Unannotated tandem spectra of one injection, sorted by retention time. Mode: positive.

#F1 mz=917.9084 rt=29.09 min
strong (>30%): 681.800 697.383 793.864 819.801 820.864 821.928
medium (5-30%): 449.747 585.691 613.639 627.738

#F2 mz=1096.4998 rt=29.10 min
strong (>30%): 917.852 1031.943 1093.903
medium (5-30%): 818.719 820.070 957.566 1032.975 1033.984 1076.715 1087.422

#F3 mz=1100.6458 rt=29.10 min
strong (>30%): 919.786 920.900
medium (5-30%): 939.953 1081.686
weak (<5%): 451.519 493.602 589.575 629.666 837.782 1082.872

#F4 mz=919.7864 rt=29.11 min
strong (>30%): 425.404 493.353 559.728 561.662 629.748 683.680 821.880 822.844 823.788 837.816

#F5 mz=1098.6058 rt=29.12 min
strong (>30%): 917.883 918.916 919.830
medium (5-30%): 385.352 453.376 493.447 589.656 819.804 1079.823 1081.895

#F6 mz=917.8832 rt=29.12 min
strong (>30%): 453.320 531.675 587.712 599.658 613.688 697.713 819.863 821.786 835.743
medium (5-30%): 521.684

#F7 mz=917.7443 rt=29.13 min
strong (>30%): 573.660 613.617 627.769 655.808 681.705 699.567 819.874
medium (5-30%): 505.656 603.584 861.799

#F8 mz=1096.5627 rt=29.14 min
strong (>30%): 917.859
medium (5-30%): 713.698 817.876 1025.471 1031.896 1032.975 1034.034 1079.898 1093.810 1094.993

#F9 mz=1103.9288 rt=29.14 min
strong (>30%): 939.946 940.931 941.904 942.828
weak (<5%): 921.902 922.892

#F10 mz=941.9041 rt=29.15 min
strong (>30%): 939.930 941.917
medium (5-30%): 843.883 923.880
weak (<5%): 841.735 842.878 845.024 921.981 924.781

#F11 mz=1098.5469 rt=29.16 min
strong (>30%): 917.875 918.833
medium (5-30%): 835.708 919.889 1079.852
weak (<5%): 425.367 453.447 517.600 561.571 613.717

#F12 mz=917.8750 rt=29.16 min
strong (>30%): 397.160 613.746 656.680 819.861 822.033 861.699
medium (5-30%): 517.461 559.607 589.614 820.928

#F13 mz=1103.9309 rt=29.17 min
strong (>30%): 939.869 940.975 941.966 942.896
weak (<5%): 922.910

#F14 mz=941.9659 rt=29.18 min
strong (>30%): 939.901
medium (5-30%): 923.811
weak (<5%): 841.894 843.897 921.882 924.857

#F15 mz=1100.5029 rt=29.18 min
strong (>30%): 919.947 920.939 939.834
medium (5-30%): 919.149 1081.850
weak (<5%): 425.403 493.306 629.550 837.847 1083.056

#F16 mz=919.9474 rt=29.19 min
strong (>30%): 425.319 533.634 657.814 821.915 822.946
medium (5-30%): 439.514 547.762 559.627 561.691 739.594

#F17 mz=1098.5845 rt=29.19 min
strong (>30%): 917.911 918.856
medium (5-30%): 819.893 835.808 919.936 1079.790 1080.913
weak (<5%): 425.423 453.508 821.861

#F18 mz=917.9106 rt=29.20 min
strong (>30%): 641.786 681.870 697.577 819.918 820.915 821.791
medium (5-30%): 425.434 557.581 613.794 794.016

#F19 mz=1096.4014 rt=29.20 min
strong (>30%): 917.976
medium (5-30%): 817.978 819.846 821.831 835.870 1031.973 1071.183 1079.753 1093.930
weak (<5%): 577.612

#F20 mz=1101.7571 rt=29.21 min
strong (>30%): 919.885 920.948 939.875 940.802
medium (5-30%): 921.938
weak (<5%): 837.791 919.267 1082.852

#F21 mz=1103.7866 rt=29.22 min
strong (>30%): 939.890 940.900 941.843 942.815
weak (<5%): 921.956 922.867

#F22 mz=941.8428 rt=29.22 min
strong (>30%): 939.938 941.853
weak (<5%): 841.887 842.875 843.902 921.892 922.909 923.886

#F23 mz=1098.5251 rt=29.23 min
strong (>30%): 917.909 918.808
medium (5-30%): 819.909 835.744 919.764 1079.799
weak (<5%): 425.403 697.517 767.656 1080.811

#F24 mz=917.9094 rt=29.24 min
strong (>30%): 371.294 517.736 545.721 559.737 613.677 819.871 821.015
medium (5-30%): 453.505 467.514 519.551

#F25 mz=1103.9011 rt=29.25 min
strong (>30%): 939.889 940.856 941.896 942.859
weak (<5%): 921.873 922.937

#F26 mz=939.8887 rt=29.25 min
strong (>30%): 939.884
medium (5-30%): 841.838 921.887 922.945 923.878
weak (<5%): 599.600 747.408 803.744 842.836 843.819

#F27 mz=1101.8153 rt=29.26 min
strong (>30%): 920.814 939.854 940.921
medium (5-30%): 919.792 921.837
weak (<5%): 283.068 1081.809 1082.928

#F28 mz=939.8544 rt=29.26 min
strong (>30%): 841.957 921.899 922.933
medium (5-30%): 735.478 842.911
weak (<5%): 475.378 667.630 747.718

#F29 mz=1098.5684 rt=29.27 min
strong (>30%): 917.891 918.778
medium (5-30%): 819.823 835.802 917.285 919.955 1079.857
weak (<5%): 425.440 699.674 1080.884

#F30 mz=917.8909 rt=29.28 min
strong (>30%): 819.878 820.839 835.872
medium (5-30%): 439.464 599.497 627.724 655.802 699.665 767.709 809.859

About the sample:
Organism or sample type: Halococcoides cellulosivorans
MS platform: LTQ XL
Preparation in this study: Freeze-dried biomass extracted by modified Bligh-Dyer, redissolved in hexane:isopropanol:water, analysed by normal-phase HPLC-ion trap MS (LTQ XL).
Study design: Intact polar lipids of halo(alkali)philic archaea from hypersaline lakes were profiled, one run per strain. The design is a survey of lipid composition across species, with no experimental treatment.
Setting: hypersaline lake isolate
Material: archaeal biomass lipid extract
Data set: Lipidome of archaea From Hypersaline Lakes2
MassIVE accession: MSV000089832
